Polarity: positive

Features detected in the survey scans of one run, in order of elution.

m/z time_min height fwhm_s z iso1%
882.535 4.14 6.1e4 2 - -
705.237 4.14 5.7e4 1 - -
881.042 4.14 4.4e4 2 2 158
705.440 4.14 4.4e4 2 - -
595.843 4.14 4.4e4 2 2 75
709.245 4.14 4.3e4 2 - -
582.183 4.14 4.3e4 2 - -
711.029 4.14 4.2e4 1 - -
589.337 4.14 3.2e4 1 2 72
599.344 4.14 3.1e4 1 - -
711.812 4.14 2.7e4 1 - -
589.187 4.14 2.5e4 1 - -
309.192 4.14 2.3e4 7 - -
598.699 4.14 7.6e4 3 3 104
718.842 4.14 7.6e4 2 - -
596.191 4.14 7.4e4 2 2 46
717.851 4.14 7.3e4 2 - -
603.364 4.14 7.3e4 2 3 63
717.249 4.14 7.1e4 2 - -
892.552 4.14 7.0e4 2 - -
719.636 4.14 6.9e4 2 - -
602.870 4.14 6.9e4 2 3 92
597.196 4.14 5.9e4 2 - -
592.361 4.14 5.2e4 2 3 76
579.355 4.14 4.9e4 1 - -
882.281 4.14 4.9e4 1 2 126
592.189 4.14 4.7e4 2 3 100
718.049 4.14 4.7e4 2 - -
612.202 4.14 4.2e4 2 - -
265.163 4.14 3.9e4 8 - -
892.048 4.14 3.7e4 2 - -
597.690 4.14 3.7e4 2 - -
582.354 4.14 3.6e4 6 - -
593.188 4.14 3.6e4 1 - -
585.687 4.14 3.5e4 2 - -
243.152 4.14 3.5e4 7 - -
503.308 4.14 3.4e4 9 - -
606.848 4.14 3.2e4 1 - -
605.852 4.14 3.0e4 1 - -
612.039 4.14 3.0e4 1 - -
711.412 4.14 3.0e4 2 - -
894.043 4.14 2.9e4 1 - -
516.313 4.14 1.8e4 5 - -
892.301 4.15 7.5e4 2 2 67
599.697 4.15 7.3e4 2 2 37
605.709 4.15 7.1e4 2 - -
903.557 4.15 7.0e4 2 - -
903.306 4.15 6.5e4 2 2 70
726.054 4.15 6.4e4 2 - -
727.646 4.15 6.4e4 2 - -
606.032 4.15 5.9e4 2 3 110
893.536 4.15 5.6e4 2 - -
904.546 4.15 5.3e4 2 - -
605.205 4.15 5.3e4 2 - -
610.855 4.15 4.6e4 2 - -
728.041 4.15 4.2e4 2 - -
600.050 4.15 3.3e4 2 - -
720.618 4.15 3.2e4 1 - -
903.057 4.15 3.1e4 2 - -
610.352 4.15 3.0e4 2 - -
612.352 4.15 2.3e4 1 - -
736.449 4.15 7.2e4 2 1 58
612.880 4.15 6.9e4 3 3 70
735.459 4.15 6.4e4 2 - -
735.851 4.15 6.4e4 2 1 49
914.314 4.15 6.2e4 2 2 69
609.542 4.15 6.2e4 2 - -
616.879 4.15 5.5e4 2 - -
606.554 4.15 5.0e4 2 - -
915.553 4.15 5.0e4 2 - -
531.610 4.15 4.4e4 2 - -
221.138 4.15 4.1e4 6 - -
726.854 4.15 3.7e4 2 - -
177.111 4.15 3.5e4 8 - -
531.467 4.15 3.5e4 1 - -
530.759 4.15 3.5e4 2 - -
722.850 4.15 3.4e4 1 - -
604.368 4.15 3.4e4 7 3 166
735.657 4.15 3.3e4 1 - -
621.358 4.15 3.2e4 2 - -
133.086 4.15 3.1e4 7 - -
618.358 4.15 2.9e4 1 - -
538.329 4.15 2.9e4 6 - -
729.423 4.15 2.7e4 1 - -
199.126 4.15 2.4e4 6 - -
614.062 4.15 2.1e4 1 - -
519.032 4.15 2.1e4 1 - -
615.385 4.16 7.2e4 2 - -
627.719 4.16 6.4e4 2 2 105
618.202 4.16 6.2e4 1 - -
621.704 4.16 6.1e4 2 - -
914.568 4.16 6.0e4 2 - -
619.208 4.16 5.6e4 3 2 73
618.037 4.16 5.6e4 2 - -
925.318 4.16 5.5e4 2 - -
621.063 4.16 5.4e4 2 1 49
745.257 4.16 5.3e4 2 - -
744.267 4.16 5.2e4 2 - -
734.856 4.16 4.5e4 2 - -
626.714 4.16 4.1e4 2 - -
